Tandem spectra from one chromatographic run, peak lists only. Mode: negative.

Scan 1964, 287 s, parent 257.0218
88.0232:6 92.9946:7 150.8715:6 161.9323:6 182.9536:8 210.9496:9 212.8519:7 213.0142:100 216.9899:23 228.9613:6 228.9881:8 231.0262:8 236.9962:7 257.0247:99

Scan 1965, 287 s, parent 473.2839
60.9568:10 71.0923:4 116.9272:5 214.9013:15 214.9272:23 290.8833:5 452.9887:6 473.2833:100

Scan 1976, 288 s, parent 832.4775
60.8135:26 120.1664:20 125.8268:13 215.6978:100 295.9825:17 362.1725:30

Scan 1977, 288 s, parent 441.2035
60.9872:8 96.9590:38 160.8422:8 173.9041:6 201.8516:7 302.1842:11 306.1468:7 420.9872:8 441.2014:100

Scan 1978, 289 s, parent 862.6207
60.9850:100 142.8475:62 175.8136:64 208.8661:75 213.0152:96 670.5969:67

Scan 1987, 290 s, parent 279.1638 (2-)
60.7837:3 61.0731:2 96.9590:51 111.7988:2 120.0174:2 200.5910:2 210.9986:3 215.9785:4 216.0031:8 218.9853:3 219.0250:2 238.9935:9 258.9952:4 259.0197:4 279.1631:100 302.1882:2

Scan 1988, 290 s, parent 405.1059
65.9763:10 125.8719:27 126.8803:74 218.9606:26 257.2353:9 277.7462:9 345.9101:9 364.9825:16 405.1041:100

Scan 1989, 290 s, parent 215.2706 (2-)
52.5677:13 60.6862:21 96.9586:18 102.3615:14 111.0249:16 122.8929:34 125.8724:30 128.9946:46 166.9916:73 174.9986:16 186.8970:26 194.9867:100 195.0053:28 217.4641:57

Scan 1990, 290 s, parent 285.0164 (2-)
60.6854:14 76.2421:7 82.5306:8 97.2085:7 103.7340:9 148.8318:8 213.0160:9 216.9887:19 217.4517:36 224.9954:10 244.9845:26 257.0215:100 264.9864:47

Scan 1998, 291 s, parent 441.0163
66.0698:4 96.9586:18 101.0599:6 160.8410:6 178.8575:4 196.1112:6 217.1714:17 254.1538:15 266.1548:6 294.1487:13 348.1959:7 381.2094:7 384.1328:11 441.0168:100

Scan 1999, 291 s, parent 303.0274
79.9560:25 96.0134:11 109.0639:12 116.9950:16 147.8419:11 216.9888:41 234.9998:19 254.9838:15 257.0225:100 262.9938:27 279.2890:15 282.9829:44

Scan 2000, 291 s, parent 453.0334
60.0658:7 66.8984:7 96.9595:11 143.0111:22 213.0139:62 281.2491:91 372.0640:8 453.0360:100

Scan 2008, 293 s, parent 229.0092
229.0090:100

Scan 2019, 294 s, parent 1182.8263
146.8338:16 215.0971:50 215.1228:100 302.1927:32 597.1197:19 773.9399:18 900.8934:23 1099.1617:22

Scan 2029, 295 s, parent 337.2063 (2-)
56.9544:2 60.9867:4 63.8925:2 81.7644:2 96.9589:30 99.9060:2 102.9477:4 146.9378:6 266.9857:4 276.9882:3 286.6905:2 296.9963:3 316.9805:9 321.4445:2 337.2058:100 358.7631:2

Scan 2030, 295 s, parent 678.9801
60.9087:30 102.1354:15 166.9915:89 215.0918:100 314.9868:21 447.0329:16 530.3681:17 537.9037:18 667.4774:16

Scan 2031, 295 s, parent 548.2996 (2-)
51.5335:9 60.8632:18 61.0412:8 78.9581:12 120.4425:10 215.3197:67 283.2642:100 302.1944:11 480.3108:24 483.5789:10

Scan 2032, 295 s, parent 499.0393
124.8405:18 196.2266:14 213.0143:24 223.1013:14 226.9947:15 263.1567:14 270.9933:15 360.0117:14 377.2920:16 453.0317:100

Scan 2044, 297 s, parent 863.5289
60.9827:100 87.0389:49 141.0919:53 213.0137:94 344.7589:52 367.0298:53 520.5688:53 547.6631:52 839.5217:53

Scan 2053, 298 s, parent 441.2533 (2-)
60.8411:27 81.0981:14 92.0134:16 96.9591:91 99.2677:14 101.0593:30 106.1901:16 132.0760:13 160.8406:52 162.8372:50 196.1125:15 215.4736:97 254.1535:58 294.1486:62 348.1947:21 384.1291:29 441.2533:100 448.8253:15

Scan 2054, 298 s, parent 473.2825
60.9904:13 123.9904:5 204.0358:6 354.1874:6 395.6880:6 473.2825:100

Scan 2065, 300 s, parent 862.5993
60.9851:77 213.0135:100 329.8574:58 686.6481:59

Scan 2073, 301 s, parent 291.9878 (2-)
55.1004:2 60.6923:4 61.5870:2 105.7183:2 112.7212:2 128.8467:3 131.9575:2 132.8720:2 217.3271:6 228.0250:100 291.9872:95

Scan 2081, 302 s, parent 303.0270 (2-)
60.8248:13 71.2882:11 76.8160:10 79.9560:14 99.4231:10 135.4213:10 215.5974:31 215.6237:36 216.9885:23 254.9846:15 257.0216:100 262.9923:23 282.9785:25

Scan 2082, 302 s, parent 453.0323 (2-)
53.9784:6 58.2642:7 60.8129:13 60.9766:7 65.6208:7 78.1307:7 82.2363:7 108.1887:7 119.5652:7 143.0107:27 213.0142:52 215.6981:47 221.0543:7 453.0345:100 461.5024:8

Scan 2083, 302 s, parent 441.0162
96.9586:11 101.0597:10 254.1550:17 280.9953:5 294.1491:21 328.9961:5 348.1952:11 381.2065:6 384.1306:15 441.0162:100

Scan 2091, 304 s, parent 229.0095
229.0094:100

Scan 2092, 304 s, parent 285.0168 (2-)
54.6521:7 54.6858:7 60.9962:14 60.9993:8 67.9810:7 77.8884:8 103.7220:7 178.9929:11 216.9894:18 244.9841:21 257.0223:100 264.9908:28 294.9268:9 302.1844:15

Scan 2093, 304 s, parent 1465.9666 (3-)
662.6969:49 707.7493:44 709.4713:55 1089.8020:49 1305.9464:95 3663.8269:100

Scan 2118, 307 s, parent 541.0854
55.0741:9 139.0936:9 191.8192:9 213.0145:69 497.0946:100

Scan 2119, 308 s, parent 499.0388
55.0585:16 60.8613:33 111.5549:20 113.1915:20 138.3633:18 215.3008:50 215.3263:66 344.6697:17 453.0335:100

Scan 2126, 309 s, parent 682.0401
60.7405:31 62.6293:22 120.4380:21 127.4902:19 210.9920:22 216.5145:100 453.0328:75 682.0439:32

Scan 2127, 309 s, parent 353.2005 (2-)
50.5832:4 55.7757:4 60.9864:10 90.1151:5 96.9590:39 145.1234:5 203.5794:4 266.9850:9 270.2861:5 353.1998:100

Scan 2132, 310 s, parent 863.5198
60.9824:36 60.9853:57 186.0604:33 187.1952:35 213.0137:100 545.5371:34 570.9528:40 648.3817:34 666.7421:38

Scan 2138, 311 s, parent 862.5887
60.9841:100 60.9874:70 69.0572:54 86.0760:51 176.8007:67 213.0142:79

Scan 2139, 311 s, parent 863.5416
149.1653:32 150.1220:39 213.0134:100 218.8614:86 408.6511:36 430.3499:37 513.4473:41 544.7921:41

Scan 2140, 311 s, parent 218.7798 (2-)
60.9859:43 60.9887:30 85.5594:24 124.7860:25 132.9904:28 154.8826:24 154.9914:39 170.9870:81 178.9924:88 190.9911:53 198.9823:100 198.9990:91 201.0071:33

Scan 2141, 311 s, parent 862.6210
60.9843:8 173.0022:5 184.8613:4 193.0077:10 213.0140:100 231.0251:4 257.0051:8 302.2341:7 347.0110:14 367.0161:18 387.0243:10 407.0301:6 409.9051:4 412.0062:4 434.0257:14 435.0216:22 649.0526:4 682.0405:5

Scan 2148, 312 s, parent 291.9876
77.9641:3 85.9605:3 151.1010:2 213.8819:3 228.0250:100 228.0508:6 291.9872:99

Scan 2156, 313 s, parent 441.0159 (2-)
53.8884:4 54.8155:4 60.8242:7 72.1822:5 96.9591:10 108.1183:5 115.1795:5 121.4402:4 146.9559:4 154.6881:4 184.4522:5 215.6108:29 352.0875:6 441.0159:100

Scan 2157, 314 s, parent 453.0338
135.0461:7 143.0101:30 146.8124:9 213.0141:54 217.1618:16 217.1869:20 453.0339:100

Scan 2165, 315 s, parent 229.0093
229.0093:100

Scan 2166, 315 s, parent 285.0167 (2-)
60.9429:14 69.3082:6 79.3549:8 102.4244:6 178.9915:9 214.9440:41 214.9697:16 216.9893:16 243.4239:6 244.9837:16 248.3268:7 257.0217:100 264.9868:32 302.2337:13

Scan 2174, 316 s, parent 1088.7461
119.8823:42 143.1184:59 155.0819:52 186.1244:42 189.2375:36 197.1287:100 256.2031:61 257.1614:36 435.0986:44 475.5143:32 893.6005:46

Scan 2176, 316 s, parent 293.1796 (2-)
60.8865:1 92.9945:1 96.9589:51 193.1588:3 215.1981:7 229.0282:3 242.9854:2 249.1850:1 252.9892:2 272.9956:2 293.1793:100

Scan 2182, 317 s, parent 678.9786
60.9842:42 150.1144:29 154.0391:23 166.9919:100 189.9252:23 213.0866:28 277.2986:24 388.3621:23 553.1326:25 600.9625:25 662.3605:23

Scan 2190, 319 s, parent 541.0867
60.9001:20 130.8728:10 173.1673:11 213.0139:81 215.1075:76 231.0849:9 302.2355:19 328.6960:10 343.0406:10 497.0951:100

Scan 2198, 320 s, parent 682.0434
52.8953:33 61.0728:33 70.0036:28 81.8749:31 167.1511:31 213.0133:36 245.7787:32 408.6889:33 453.0315:100 665.5366:34

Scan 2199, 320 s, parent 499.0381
60.9856:18 60.9885:25 93.9647:13 119.9187:11 125.0954:17 255.2324:19 301.7714:14 453.0321:100

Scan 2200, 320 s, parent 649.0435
60.9835:20 106.1099:16 154.9942:14 327.7042:17 405.1942:16 649.0468:100

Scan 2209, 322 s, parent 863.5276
60.9837:70 93.8582:29 213.0144:100 690.4988:33

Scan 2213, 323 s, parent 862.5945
83.9746:47 139.0144:48 213.0142:77 218.8501:100 248.0203:55 322.6675:49 339.1247:54 449.0963:51

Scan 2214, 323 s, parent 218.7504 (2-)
51.4776:25 60.6364:42 89.0230:25 98.1437:28 106.9764:26 114.4708:25 118.5736:24 154.9911:38 168.9693:29 170.9861:62 178.9917:77 190.9878:43 198.9817:100 198.9985:75 204.5645:26 225.0172:27

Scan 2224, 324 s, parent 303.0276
59.8996:11 60.9924:13 60.9955:12 216.9896:24 217.1507:12 254.9866:16 257.0214:100 262.9933:12 282.9824:49

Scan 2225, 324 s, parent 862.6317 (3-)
302.2370:100 422.3439:55 2583.7390:64

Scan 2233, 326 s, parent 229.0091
214.9473:1 229.0090:100

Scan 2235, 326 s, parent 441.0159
96.9586:4 152.0245:5 441.0159:100

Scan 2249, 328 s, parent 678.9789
166.9919:100 314.9871:32 562.2105:23 664.8558:16

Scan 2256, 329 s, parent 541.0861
58.0357:8 66.0429:8 75.9323:9 195.0223:11 213.0145:73 302.2395:11 344.7734:9 497.0948:100

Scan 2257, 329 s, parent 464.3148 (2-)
55.4659:15 60.8311:28 61.6625:12 71.6429:14 78.9579:82 96.9589:71 102.6643:19 106.3798:13 111.0965:13 121.8829:14 140.0109:39 148.9042:16 196.0374:67 215.5221:100 267.2693:42 359.6079:14 464.3126:89

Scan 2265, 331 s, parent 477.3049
60.9879:14 96.9589:100 319.3208:7 477.3026:60

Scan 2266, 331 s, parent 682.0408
53.0263:45 60.9829:59 60.9857:66 92.9547:44 213.0136:76 213.8212:47 333.2601:54 453.0324:100

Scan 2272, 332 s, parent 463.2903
96.9591:100 107.8995:6 302.1925:13 463.2906:59

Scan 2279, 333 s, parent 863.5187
173.1902:35 213.0140:100 435.0217:52 580.0711:35

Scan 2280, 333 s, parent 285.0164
178.9910:8 216.9894:18 244.9833:11 257.0215:100 264.9895:27

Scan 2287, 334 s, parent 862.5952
60.9837:93 166.0607:43 200.2123:39 213.0137:100 283.2131:47 293.7323:51 766.5044:43

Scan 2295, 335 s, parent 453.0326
83.9762:7 143.0106:30 213.0139:53 246.8537:7 302.2257:12 453.0356:100

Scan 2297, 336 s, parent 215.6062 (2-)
50.7765:12 56.4996:12 60.7023:18 65.6186:12 69.4839:13 84.2698:15 84.3097:13 122.8933:30 125.8724:100 128.9953:20 147.1454:13 157.8625:24 166.9920:35 186.8977:22 194.9872:56 195.0059:21 217.1638:23 217.1880:27

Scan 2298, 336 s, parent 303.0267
79.9562:15 120.9089:13 158.1091:11 191.9261:13 216.9890:29 217.1706:49 257.0222:100 282.9812:35

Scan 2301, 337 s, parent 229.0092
229.0094:100

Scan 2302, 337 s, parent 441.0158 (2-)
58.8073:4 62.4193:5 96.9591:10 111.6563:5 113.1914:5 128.4917:4 207.2041:5 215.6585:6 215.6916:9 244.8471:5 258.2115:5 302.2315:7 344.0986:5 348.0097:6 422.9251:4 441.0173:100

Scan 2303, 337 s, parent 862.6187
60.9843:100 60.9874:87 123.8365:61 196.2012:60 213.0140:68 433.8813:64 440.7552:60 856.2178:68

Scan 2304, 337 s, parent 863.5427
60.9836:76 213.0145:100 245.0683:38 302.2380:82 496.5318:39 578.3165:42 715.1639:41

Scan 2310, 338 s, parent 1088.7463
143.1181:67 155.0819:54 186.1252:50 197.1292:100 256.2025:39 680.5201:40 706.2135:38 922.0294:42 1088.7539:50

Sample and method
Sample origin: Mus musculus
MS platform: Thermo Q Exactive HF-X Orbitrap
Study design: Mice carrying the p53 K316P mutation, which shifts p53 toward the cytoplasm, show higher liver lipid levels. Liver lipidomics compared four wild type and four K316P mutant mice to probe the mechanism.
Material: liver
Genotype: p53 K316P mutant
Method: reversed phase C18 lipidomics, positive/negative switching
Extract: water/methanol/MTBE liquid-liquid partition
Strain: C57BL/6J
Study: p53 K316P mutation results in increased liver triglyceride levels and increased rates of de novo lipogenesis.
